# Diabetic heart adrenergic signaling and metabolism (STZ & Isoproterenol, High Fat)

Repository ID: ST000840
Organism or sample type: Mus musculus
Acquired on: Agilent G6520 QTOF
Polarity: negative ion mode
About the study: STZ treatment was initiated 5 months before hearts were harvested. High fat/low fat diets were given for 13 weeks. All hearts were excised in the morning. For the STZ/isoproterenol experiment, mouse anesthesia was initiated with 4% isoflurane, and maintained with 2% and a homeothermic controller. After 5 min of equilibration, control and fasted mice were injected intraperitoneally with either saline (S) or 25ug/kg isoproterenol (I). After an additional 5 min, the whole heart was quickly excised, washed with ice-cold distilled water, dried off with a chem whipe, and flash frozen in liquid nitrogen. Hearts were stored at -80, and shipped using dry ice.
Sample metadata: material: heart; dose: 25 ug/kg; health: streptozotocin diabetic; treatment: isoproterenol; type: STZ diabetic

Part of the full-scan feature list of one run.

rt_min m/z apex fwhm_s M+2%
0.17 177.032 8.0e2 18 -
0.20 870.568 1.1e3 20 -
0.28 232.991 9.8e2 26 -
0.28 465.113 9.0e2 14 -
0.35 846.550 9.4e2 8 -
0.40 465.103 1.1e3 7 -
0.43 700.524 1.1e3 8 -
0.50 847.609 9.2e2 4 -
0.51 700.516 1.2e3 80 -
0.51 519.088 1.1e3 13 -
0.51 870.571 9.1e2 31 -
0.51 325.018 8.0e2 17 -
0.53 465.112 9.4e2 11 -
0.56 668.551 1.1e3 79 -
0.56 821.595 8.5e2 89 -
0.60 704.473 8.8e2 14 -
0.61 198.945 8.1e2 24 -
0.63 845.639 8.4e2 63 -
0.66 872.559 8.7e2 20 -
0.66 367.229 8.5e2 4 -
0.71 519.094 9.9e2 11 -
0.75 465.109 1.1e3 27 -
0.76 600.213 9.6e2 39 -
0.76 325.019 8.2e2 13 -
0.80 847.618 8.2e2 7 -
0.81 631.517 9.9e2 48 -
0.81 874.499 8.9e2 34 -
0.83 794.540 1.2e3 50 -
0.83 136.885 8.0e2 32 -
0.84 817.549 8.9e2 13 -
0.84 564.516 8.1e2 63 -
0.88 668.546 1.0e3 17 -
0.89 704.469 9.4e2 13 -
0.94 247.033 1.4e3 32 -
0.99 289.046 1.1e3 39 -
1.01 248.964 1.1e3 8 -
1.01 637.185 1.1e3 41 -
1.03 232.912 1.2e3 56 -
1.03 232.991 1.0e3 29 -
1.03 208.060 8.2e2 10 -
1.06 465.115 1.0e3 12 -
1.06 762.497 9.1e2 10 -
1.06 208.061 8.9e2 49 -
1.08 817.535 9.3e2 14 -
1.08 818.549 8.2e2 25 -
1.08 874.509 8.0e2 7 -
1.16 678.468 9.0e2 24 -
1.23 248.961 1.3e3 35 -
1.23 325.021 8.0e2 18 -
1.26 681.551 1.4e3 30 -
1.26 711.917 8.7e2 50 -
1.33 850.470 2.0e3 87 -
1.33 704.473 8.9e2 28 -
1.34 794.540 1.1e3 21 -
1.36 391.272 1.3e3 76 -
1.44 519.091 1.2e3 53 -
1.44 465.116 1.1e3 13 -
1.44 672.542 8.8e2 35 -
1.46 657.538 1.8e3 56 -
1.51 600.213 1.0e3 13 -
1.52 590.530 2.7e3 20 -
1.54 618.562 2.0e3 22 23
1.54 211.069 1.7e3 32 -
1.54 650.550 1.0e3 15 -
1.56 285.088 1.6e3 23 -
1.56 668.553 1.0e3 12 -
1.57 176.036 1.8e3 65 -
1.57 271.088 1.2e3 62 -
1.59 817.577 8.9e2 9 -
1.61 874.496 1.2e3 47 -
1.61 813.495 1.2e3 7 -
1.62 138.934 1.3e3 13 -
1.62 195.800 1.3e3 9 -
1.62 275.093 9.6e2 14 -
1.64 122.961 3.7e3 16 -
1.64 276.040 1.5e3 9 -
1.64 177.034 8.4e2 15 -
1.64 501.229 8.0e2 4 -
1.66 345.075 4.8e3 8 46
1.66 247.032 4.7e3 9 43
1.66 325.011 3.3e3 8 47
1.66 274.040 3.1e3 8 -
1.66 232.914 3.0e3 11 -
1.66 487.258 1.4e3 17 -
1.66 329.083 1.3e3 8 -
1.66 470.237 1.2e3 7 -
1.66 233.032 1.1e3 13 -
1.66 402.124 1.1e3 10 -
1.66 232.991 9.6e2 21 -
1.67 388.117 1.7e3 7 -
1.67 208.924 1.3e3 12 -
1.67 331.090 1.3e3 10 -
1.67 286.895 1.1e3 12 -
1.67 136.927 1.0e3 10 -
1.67 288.055 8.5e2 9 -
1.67 198.944 8.5e2 49 -
1.69 188.931 2.0e3 14 -
1.69 389.108 1.2e3 9 -
1.69 529.268 8.7e2 6 -
1.69 162.831 8.6e2 16 -
